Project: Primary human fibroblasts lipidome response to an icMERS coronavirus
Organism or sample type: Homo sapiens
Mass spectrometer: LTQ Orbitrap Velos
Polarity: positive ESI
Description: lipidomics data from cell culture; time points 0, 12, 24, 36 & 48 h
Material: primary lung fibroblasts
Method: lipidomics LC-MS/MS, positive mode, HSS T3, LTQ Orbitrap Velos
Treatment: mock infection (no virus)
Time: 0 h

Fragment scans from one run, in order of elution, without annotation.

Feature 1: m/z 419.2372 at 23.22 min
117.0125 34
181.1614 2
193.0826 23
219.1080 9
221.1389 47
297.1833 100
323.2802 3
363.3380 3
374.4243 2
401.3729 10

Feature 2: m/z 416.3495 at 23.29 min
119.9306 5
128.9536 8
144.9262 5
147.8721 6
220.0334 7
251.1131 5
267.2864 5
283.2635 100
297.2788 64
343.1843 5

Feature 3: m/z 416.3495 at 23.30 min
153.1309 16
272.3209 32
296.1167 9
297.3004 74
328.3441 10
331.2274 17
353.3549 9
356.0036 28
358.2598 9
371.2755 12
379.9870 13
381.3841 13
398.4036 56
399.3888 100

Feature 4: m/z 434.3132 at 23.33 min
123.1064 6
273.1487 8
276.3364 7
291.2414 52
321.0412 8
323.0366 11
325.3505 7
349.2025 6
376.4264 27
377.8751 15
399.4278 17
415.8212 12
417.4217 100
425.4513 16

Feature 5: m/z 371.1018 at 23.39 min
106.0862 16
149.0439 2
195.0370 4
266.9991 26
268.2649 5
268.9761 3
281.0511 7
285.0099 100
297.1484 2
299.0625 6
309.2792 5
314.2496 2
339.0431 3
355.0704 67

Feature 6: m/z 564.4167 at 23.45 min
462.4960 2
480.4347 100
481.4361 15
508.4451 44
509.4666 6
546.5970 5
547.5445 7

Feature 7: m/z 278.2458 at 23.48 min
110.0046 12
122.9864 22
146.1320 27
146.9958 22
170.1158 13
193.0882 18
203.9930 26
220.1404 33
223.2039 18
236.0840 16
250.1974 24
252.1612 15
260.2092 100
261.1660 36

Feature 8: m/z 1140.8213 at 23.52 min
309.2195 4
313.3886 11
353.2748 9
357.3757 12
529.4045 7
551.6864 4
573.5273 10
591.6199 7
796.5389 4
899.6623 21
995.4673 5
1080.2008 5
1099.7057 4
1124.0145 100

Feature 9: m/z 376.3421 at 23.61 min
83.0582 13
95.1059 4
97.0438 3
111.0267 5
112.9591 30
125.1502 3
130.9808 100
177.2281 3
191.1238 5
293.2457 4
331.3480 3
358.4237 13
359.3554 5
360.1871 4

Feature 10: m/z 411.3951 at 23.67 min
123.0999 7
221.2770 5
326.3178 5
337.4109 4
349.3499 5
352.3799 5
353.2663 8
355.4256 9
369.3131 14
379.3502 5
384.8293 10
393.4065 100
394.4601 58
395.3046 4

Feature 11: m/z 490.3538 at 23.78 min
347.2408 19
404.6807 2
417.3776 3
445.4030 6
472.3389 15
473.3983 100

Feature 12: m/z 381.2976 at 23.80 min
113.0468 11
126.9928 19
139.0402 5
255.1953 4
271.2703 6
277.3161 26
279.3371 4
289.2877 9
321.3047 8
323.2115 7
325.3914 5
335.4107 9
339.3116 3
363.4372 100

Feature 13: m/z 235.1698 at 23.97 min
97.0363 6
113.1446 10
118.1162 97
123.0695 8
135.9998 7
136.9238 6
147.0401 10
151.1378 11
153.0699 9
164.0645 7
175.0021 6
179.0941 23
193.0957 23
217.1137 100

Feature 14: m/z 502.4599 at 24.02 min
140.0268 5
251.2375 5
363.3035 39
389.4191 13
390.3411 100
391.3684 4
484.2471 3
485.3074 10

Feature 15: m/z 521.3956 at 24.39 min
283.1947 32
291.2785 12
327.2485 10
363.3735 10
420.2253 11
447.5211 17
460.3763 12
461.5605 16
463.4605 13
465.4124 19
476.4496 13
503.5461 100
504.4682 36
512.9349 9

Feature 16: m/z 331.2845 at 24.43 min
98.9840 100
135.0806 29
149.0588 22
149.0958 35
177.0915 61
177.1644 18
191.1065 32
191.1781 19
195.1364 28
201.1273 29
205.1238 23
313.2516 38
313.6901 14
328.8449 17

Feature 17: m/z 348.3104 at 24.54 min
71.0298 8
89.0686 12
113.9747 6
128.8489 8
133.0614 13
134.0052 11
150.9848 100
152.0060 43
237.2237 7
285.2667 9
286.2417 15
290.3304 7
295.1452 9
330.3147 57

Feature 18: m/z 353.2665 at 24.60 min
95.0764 10
109.0595 17
111.0356 14
123.1420 21
137.0967 12
151.1617 51
165.1653 19
191.2043 19
193.0774 35
233.1896 16
247.1602 9
293.3412 11
317.3342 36
335.3727 100

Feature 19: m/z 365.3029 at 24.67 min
96.9890 12
109.1200 8
123.0791 9
137.0614 9
151.0926 12
211.1407 7
243.2069 14
279.3419 8
291.2585 11
305.3133 7
309.2398 11
329.3364 9
347.3442 100
348.3369 15

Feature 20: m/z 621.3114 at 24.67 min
121.0471 2
184.0728 4
195.9267 2
273.9535 2
396.0608 2
397.6930 2
433.1532 8
459.3263 2
477.1267 2
541.1149 2
565.2483 32
566.2531 5
617.6794 2
621.3105 100

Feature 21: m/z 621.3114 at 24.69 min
184.1505 17
509.4890 21
545.6110 23
556.3989 35
558.6674 25
561.4716 27
563.1823 60
565.4104 100
566.4094 12
586.5425 16
602.6992 15
603.5970 56
604.4355 15
613.2824 49

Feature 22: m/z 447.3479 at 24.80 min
99.0556 2
141.0702 7
288.6941 2
289.3358 4
307.2869 4
391.4572 8
429.4385 13
430.4265 6
431.1667 21
438.9117 100
439.5383 17

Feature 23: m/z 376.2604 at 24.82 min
99.0623 21
118.0605 28
131.0928 18
137.0191 26
219.2284 26
291.2057 29
294.1657 18
317.0973 48
318.3885 30
319.1461 19
320.3719 21
331.3291 34
359.3849 100
360.2063 29

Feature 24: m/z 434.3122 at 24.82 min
98.9841 32
124.9996 11
130.0862 100
154.1373 4
174.0856 4
184.0732 15
186.1001 4
203.1598 4
231.1777 4
376.2607 8
380.1985 5
396.4057 4
417.7072 4
430.3367 5

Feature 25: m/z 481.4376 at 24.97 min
169.0581 8
251.2104 9
341.3755 16
395.8733 17
407.4152 13
421.4342 28
423.2221 24
436.5096 14
437.4995 8
439.3580 10
445.4187 10
454.4821 10
463.5007 100
464.3784 45

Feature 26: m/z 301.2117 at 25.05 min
99.0170 15
149.0474 18
165.2020 14
189.2084 14
193.1933 14
198.2215 15
200.0565 13
205.2469 21
240.2478 32
243.2634 16
253.2381 12
269.2772 15
283.2516 100
284.2611 14

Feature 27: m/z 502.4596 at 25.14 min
140.1089 4
251.2906 3
363.4235 46
377.3236 7
390.4133 100
417.2985 6
441.4509 5
442.3695 4
444.5204 6
457.4600 9
482.7985 4
484.4298 26
485.4937 51
494.1623 9

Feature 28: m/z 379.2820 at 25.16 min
123.0499 9
125.1110 5
151.0475 6
235.2165 6
309.2747 6
313.3876 6
319.1967 47
321.2702 5
323.2040 41
334.3375 89
336.2501 5
361.3643 100
362.2625 23
370.9714 10

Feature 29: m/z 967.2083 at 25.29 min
309.3052 28
549.2593 20
574.6166 20
591.5526 20
608.4854 36
689.2662 37
711.5850 32
757.7713 28
882.6381 45
885.7581 77
909.0079 31
923.0191 20
948.8229 100
950.0399 38

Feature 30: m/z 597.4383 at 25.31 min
219.1424 7
347.1606 3
449.5038 4
481.3782 4
488.8358 3
513.2980 3
537.6158 11
539.5479 4
551.4812 5
555.4436 4
561.2201 4
571.5860 5
579.4629 15
580.5926 100

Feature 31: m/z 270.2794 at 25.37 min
73.9859 9
139.0541 10
176.0994 7
184.8481 14
200.1093 12
207.0575 22
210.1591 21
212.1159 26
224.1727 10
228.1883 9
234.2653 30
238.2280 7
252.2248 100
253.2928 40

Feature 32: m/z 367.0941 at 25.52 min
123.0333 15
125.1185 7
137.0847 6
151.1155 5
293.1887 13
307.1768 11
309.0144 100
311.2110 62
322.3102 5
331.3905 15
340.0777 46
348.3602 6
349.3144 68
350.2936 5

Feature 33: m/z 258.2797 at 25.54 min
90.0487 17
97.1101 12
118.0324 7
121.0950 8
128.0226 13
159.1797 9
177.0850 8
181.0174 12
188.0561 13
198.0884 7
203.0587 15
217.8522 8
240.2659 100
241.1649 56

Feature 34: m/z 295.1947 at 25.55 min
95.0853 1
97.1014 1
109.1011 1
111.1165 1
123.1171 1
137.1331 1
151.1488 1
277.2549 1
295.1942 100

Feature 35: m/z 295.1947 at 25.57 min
95.0638 7
97.0751 12
109.0921 12
111.1121 8
137.1016 14
151.1708 15
165.1343 11
179.1999 12
221.1984 6
235.2383 8
239.2017 21
249.2077 12
277.2929 100
278.3257 5

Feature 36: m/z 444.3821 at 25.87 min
139.0087 7
286.3440 6
293.2856 7
318.3250 10
342.8844 14
359.6567 13
363.4116 9
385.2183 11
388.3445 7
401.1001 10
426.4051 100
427.3175 34
428.2637 8
429.2094 37

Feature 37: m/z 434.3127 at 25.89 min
162.0553 13
184.0484 13
210.8887 14
279.2810 12
280.3367 12
321.1194 16
323.1245 16
325.1441 13
358.4314 18
389.4429 29
399.3931 13
416.5055 100
417.4274 74
426.0724 12

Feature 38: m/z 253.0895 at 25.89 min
109.1017 87
113.0605 75
150.8166 60
151.1458 71
168.9837 100
171.1967 66
185.2326 64
250.2576 61

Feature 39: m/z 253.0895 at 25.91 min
97.0859 4
139.1431 4
141.0351 4
151.1306 14
177.0476 8
193.0948 7
195.1957 41
196.1675 5
197.0753 7
201.1613 3
207.2458 9
211.1776 12
223.2433 5
235.2209 100

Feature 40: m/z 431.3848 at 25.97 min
95.1033 6
131.0356 5
149.1297 8
163.1127 12
173.1236 36
191.1171 10
198.1631 7
208.1666 5
209.1125 14
226.1859 9
228.2691 24
244.2056 100
272.2870 5
386.3022 4

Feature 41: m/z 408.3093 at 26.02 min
220.1810 18
221.1414 77
222.1710 17
248.2217 8
249.1494 26
250.1737 100
266.1534 73
294.2213 6
334.3291 6
362.3484 55
363.2986 30
390.4255 10
391.3812 8
406.3969 4

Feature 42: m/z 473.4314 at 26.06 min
211.1730 11
227.1917 12
239.1977 13
315.3693 11
374.2972 13
385.3353 10
400.8840 14
417.3256 87
428.4490 10
429.4476 15
431.4336 16
455.4419 100
456.4597 51
466.0311 18

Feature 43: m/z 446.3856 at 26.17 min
128.9979 6
304.7066 6
315.3894 6
333.9696 5
359.0325 8
361.2426 5
383.1376 5
386.3025 6
405.2840 6
418.3895 6
428.4117 36
429.3087 43
430.1782 100
437.7131 20

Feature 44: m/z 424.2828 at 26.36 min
237.2197 48
265.1454 5
266.2141 18
282.2911 8
343.2706 4
360.3713 5
361.3525 6
364.4163 8
368.4011 4
378.4002 13
379.4007 4
388.3940 6
406.4425 59
407.3781 100

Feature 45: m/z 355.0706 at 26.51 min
185.2171 7
197.1322 7
201.1821 14
239.2827 36
243.2410 8
256.2344 8
267.0600 44
269.1222 19
281.2745 12
285.1393 17
295.3156 24
299.2409 100
337.3733 88
338.3290 14

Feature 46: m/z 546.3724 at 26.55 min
104.1068 41
146.9818 13
163.8751 3
192.9436 3
279.3363 3
325.3272 3
334.3382 3
341.3012 5
352.3203 7
487.2800 100

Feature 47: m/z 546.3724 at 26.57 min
293.2505 7
329.0025 5
403.3622 8
446.5076 6
460.9982 6
475.2851 5
486.4742 10
487.3792 90
510.4889 6
511.4767 9
527.5915 10
528.5618 48
529.5123 100
535.2202 6

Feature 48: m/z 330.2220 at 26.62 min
98.9833 23
111.1171 14
128.9541 39
128.9720 16
130.0873 20
142.8679 17
151.0410 19
193.1739 15
270.2430 100
305.9125 16

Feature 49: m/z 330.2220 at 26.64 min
130.0883 12
148.0853 8
232.1062 6
235.1996 6
245.1066 8
252.9977 5
254.0675 5
255.1496 7
266.9566 6
270.2929 100
295.2248 5
302.2856 16
312.2901 33
313.2599 23

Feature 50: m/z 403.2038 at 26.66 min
253.2380 4
263.2997 2
281.3099 2
283.3337 12
329.1935 15
345.3220 3
347.1720 100
348.2511 5
385.4029 23

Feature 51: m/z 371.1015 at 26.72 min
106.0865 12
138.9931 3
149.0448 4
189.0906 3
195.0358 9
217.1227 15
245.1566 5
266.9997 22
268.2638 10
281.0534 4
285.0100 100
299.0613 4
309.2802 3
355.0704 55

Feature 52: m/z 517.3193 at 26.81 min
191.1884 31
319.3252 29
349.3504 28
412.4621 45
415.4178 36
427.6878 32
443.3640 60
457.4703 79
459.3723 97
461.3899 68
473.4422 100
500.5572 40
509.4981 27
511.5086 37

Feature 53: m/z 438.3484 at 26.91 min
183.1194 6
364.3683 15
378.2631 8
379.3327 9
382.3150 12
383.1697 9
392.3660 19
393.7371 34
402.4656 16
406.4130 9
415.3370 7
420.4590 92
421.3799 100
429.7881 7

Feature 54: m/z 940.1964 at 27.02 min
340.1313 10
548.2234 6
565.0358 5
566.2789 100
567.0710 4
584.2157 61
840.8521 3
854.9657 4
877.9485 4
882.5095 7
905.2408 4
921.5977 9
922.5229 4
923.3373 5

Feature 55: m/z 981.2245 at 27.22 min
590.5041 21
655.7031 24
696.4219 25
738.2024 13
809.6873 18
838.8817 11
867.9732 10
895.8574 16
896.5229 23
915.3152 16
922.4819 25
937.5983 11
963.3085 100
964.0497 34

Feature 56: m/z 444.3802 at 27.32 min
188.0350 17
223.1147 17
224.1212 26
267.1718 13
311.2226 15
318.3643 29
359.0654 17
367.3940 16
370.4144 16
383.2534 14
387.2540 32
388.3238 100
427.4523 92
429.2322 53

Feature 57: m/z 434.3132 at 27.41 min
149.0611 11
194.1838 11
204.0798 10
274.0520 13
283.3375 12
288.3294 11
322.9745 12
374.3953 10
376.4119 53
377.2654 11
378.4154 20
391.3512 12
416.4447 100
417.4778 72

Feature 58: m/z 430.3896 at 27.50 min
98.9840 22
208.9533 4
311.2946 91
312.2982 100
343.0142 4
361.0280 4
430.3902 18

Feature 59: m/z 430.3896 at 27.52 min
163.0753 12
173.0747 22
181.0646 9
193.1064 10
198.1535 11
209.1282 15
226.1261 8
227.1366 11
228.1891 59
244.1213 100
311.3300 57
312.3257 30
321.0430 8
413.3477 7

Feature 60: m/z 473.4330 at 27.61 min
134.9983 14
228.1935 16
244.2336 18
281.3245 12
386.4542 16
405.3202 13
411.2556 12
415.3003 25
417.3547 100
418.2377 12
444.1543 15
455.2779 94
456.3560 48
457.2451 15

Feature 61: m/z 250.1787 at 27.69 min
119.0708 13
123.0301 5
132.1232 83
166.0031 10
173.1031 7
190.1908 14
192.0885 7
204.1344 21
206.1902 12
207.2284 12
208.2349 5
222.2773 16
232.2175 100
233.1726 13

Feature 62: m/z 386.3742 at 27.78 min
112.0224 12
217.1896 28
219.1251 11
255.0779 14
312.2539 17
323.2375 21
326.2220 32
327.2912 12
329.2754 12
341.3017 54
343.1263 13
363.2432 11
368.3283 100
369.2827 89

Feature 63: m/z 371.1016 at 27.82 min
149.0450 42
151.0410 17
167.0559 11
195.0364 12
266.9991 30
268.2649 11
281.0499 14
283.0480 17
285.0097 100
299.0625 13
301.0577 13
310.3104 68
354.3361 13
355.0723 13

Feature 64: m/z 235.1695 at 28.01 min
110.9501 22
121.1110 21
123.1495 37
129.0069 15
137.0692 16
139.0708 12
175.1053 20
177.0965 17
179.1573 77
189.1798 18
193.0834 18
217.2611 100
218.2253 38
219.1862 16

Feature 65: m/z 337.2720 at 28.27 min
123.0542 8
149.0848 4
151.0772 4
175.1491 4
177.1770 5
197.2209 5
279.2362 6
281.2294 4
295.0864 5
301.2355 13
306.3008 7
307.2498 100
319.2290 42
320.2379 5

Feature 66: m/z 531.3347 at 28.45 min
122.0751 15
128.9536 15
134.0979 13
137.0681 12
142.1351 12
344.9666 14
472.2869 34
475.2608 100

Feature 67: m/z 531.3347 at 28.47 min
361.3385 18
377.2917 13
419.3175 9
446.3821 29
471.5134 31
472.4322 18
473.5151 29
474.5458 14
475.3084 100
487.5921 13
495.5535 28
496.3699 10
497.6759 9
513.4172 57

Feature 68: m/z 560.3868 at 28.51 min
383.3507 19
429.4753 16
455.5262 25
473.4922 23
475.2605 17
501.4207 52
502.3925 21
507.4291 17
515.4838 19
516.4995 22
518.3033 19
541.9091 45
542.7170 100
543.6512 61

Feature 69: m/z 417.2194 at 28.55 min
297.2489 4
305.2327 7
307.3112 2
319.3017 9
354.4136 3
357.0735 3
359.3270 3
361.2392 100
363.3772 13
372.3754 3
375.2942 16
376.3344 4
399.4030 19
400.4210 3

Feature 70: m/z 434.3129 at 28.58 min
294.2623 12
322.8640 33
349.1478 16
364.2413 11
373.4134 18
374.4131 29
376.3519 28
377.4174 15
378.3390 12
389.4131 20
393.2924 31
398.1297 17
416.4877 100
417.3457 40

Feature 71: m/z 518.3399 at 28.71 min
361.1564 20
417.2193 100
473.2818 39

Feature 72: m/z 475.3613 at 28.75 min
102.1278 3
109.1014 2
149.1328 3
151.1481 2
195.1381 100
196.1415 71
331.1901 3
332.1942 10
362.1604 6
363.1642 8
376.2620 3
418.2224 11
419.2254 38
458.3358 6

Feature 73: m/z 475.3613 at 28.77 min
332.1952 3
418.2840 5
419.2802 14
457.4727 10
458.3850 100

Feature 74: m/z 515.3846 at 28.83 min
348.1985 8
389.4200 11
411.3987 14
415.3109 8
427.2651 19
429.2156 8
434.4433 9
459.4873 30
470.4821 17
472.2592 17
496.5968 11
497.4760 100
498.3267 29
515.3889 17

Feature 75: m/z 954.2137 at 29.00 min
340.0703 23
525.8256 2
552.2874 5
580.3364 100
589.3706 3
598.1914 83
602.7834 3
604.7337 4
812.5276 4
869.1989 7
910.4777 4
918.6299 5
936.4972 6
937.3980 7

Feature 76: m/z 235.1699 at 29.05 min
118.0842 100
132.0355 6
151.1817 10
163.1767 4
165.0652 6
173.1039 4
179.0789 20
189.1964 12
191.1237 8
193.0867 16
194.2469 13
204.0260 6
207.1246 11
217.2622 73

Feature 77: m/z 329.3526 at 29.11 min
98.9840 100
156.1748 60
157.1785 18
174.9925 18
175.0752 23
184.2065 14
212.2373 66
213.2405 25
226.8854 28
268.2616 17
273.1126 42
301.3294 69
310.3474 12
311.3152 35

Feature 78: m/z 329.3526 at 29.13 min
175.0316 21
209.1399 9
217.1232 19
241.2314 6
251.0525 27
252.9859 67
255.2261 11
269.2636 9
273.1523 40
285.7752 9
287.1227 12
293.3004 8
301.3233 87
311.3642 100

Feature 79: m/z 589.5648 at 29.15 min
306.3184 100
307.1045 5
421.4656 3
488.6739 5
502.6773 15
505.1134 3
515.4888 3
529.5543 3
530.1579 3
531.5456 8
543.6096 3
571.0784 5
571.7204 15
572.5200 4

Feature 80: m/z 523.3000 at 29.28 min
114.9966 2
116.9404 19
193.0316 11
221.0611 11
247.1806 2
297.2170 5
309.1700 10
323.2083 2
325.1927 43
401.1853 100
445.3790 2
505.3082 5

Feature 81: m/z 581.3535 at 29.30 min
289.1778 7
353.1617 9
365.3353 10
432.2102 9
493.5207 8
496.1047 12
497.1611 13
507.5901 16
521.4317 23
522.2149 8
523.4134 10
543.9352 9
563.4180 100
564.6491 30

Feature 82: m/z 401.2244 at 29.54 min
283.2642 2
289.0985 2
290.1024 1
311.2946 3
312.2984 6
313.3017 1
345.1619 27
346.1650 14
361.9619 1
401.2243 100

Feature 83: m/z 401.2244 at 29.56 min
135.1179 4
193.2155 6
199.1957 4
261.9742 4
289.1395 4
302.3358 5
312.3480 84
313.3904 11
316.9600 5
345.2709 100
346.2509 77
355.3455 5
384.4092 18
385.3604 14

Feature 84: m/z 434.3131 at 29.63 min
321.0329 29
321.9679 26
322.9810 63
325.0377 23
349.0480 20
371.2577 24
374.3254 17
376.3802 55
378.3715 17
388.4094 14
389.3400 40
416.4931 100
417.3605 45
428.3661 16

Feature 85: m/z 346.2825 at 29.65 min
173.0971 1
174.0999 1
201.1276 12
202.1310 12
219.1380 1
220.1419 1
289.0994 1
290.1021 2
346.2823 100

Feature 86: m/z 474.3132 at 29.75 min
128.9533 5
137.9830 3
168.8610 3
191.1741 3
195.1381 97
255.7473 3
255.7724 3
285.2392 3
306.1255 11
315.3764 3
325.3091 10
349.9913 3
362.1884 100
418.2538 36

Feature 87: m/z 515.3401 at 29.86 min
253.1502 8
367.1370 7
385.4422 12
397.2567 9
419.4296 8
433.3554 9
441.3440 10
455.3449 17
457.4877 33
459.3313 53
487.7774 8
497.4377 100
498.4034 26
503.5347 8

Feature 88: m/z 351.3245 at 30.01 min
95.1308 10
109.0304 13
111.1247 14
123.1024 15
137.1416 7
141.0865 7
165.1287 11
205.1377 8
225.2539 11
231.2837 7
275.3181 8
291.2675 11
323.3717 12
333.3427 100

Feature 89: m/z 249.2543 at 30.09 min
117.9967 35
132.0696 100
133.0923 11
160.1216 15
176.0430 40
193.0575 2

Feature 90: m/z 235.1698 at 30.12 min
118.0719 100
131.1661 4
151.1115 7
161.2105 2
179.1950 11
189.1378 4
193.0715 5

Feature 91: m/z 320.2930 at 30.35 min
134.0140 30
152.0856 14
165.0004 16
178.2062 23
235.0531 35
248.0212 19
260.0573 31
262.1447 20
274.2354 33
278.0712 18
279.1695 16
284.1890 21
302.1838 90
303.2455 100
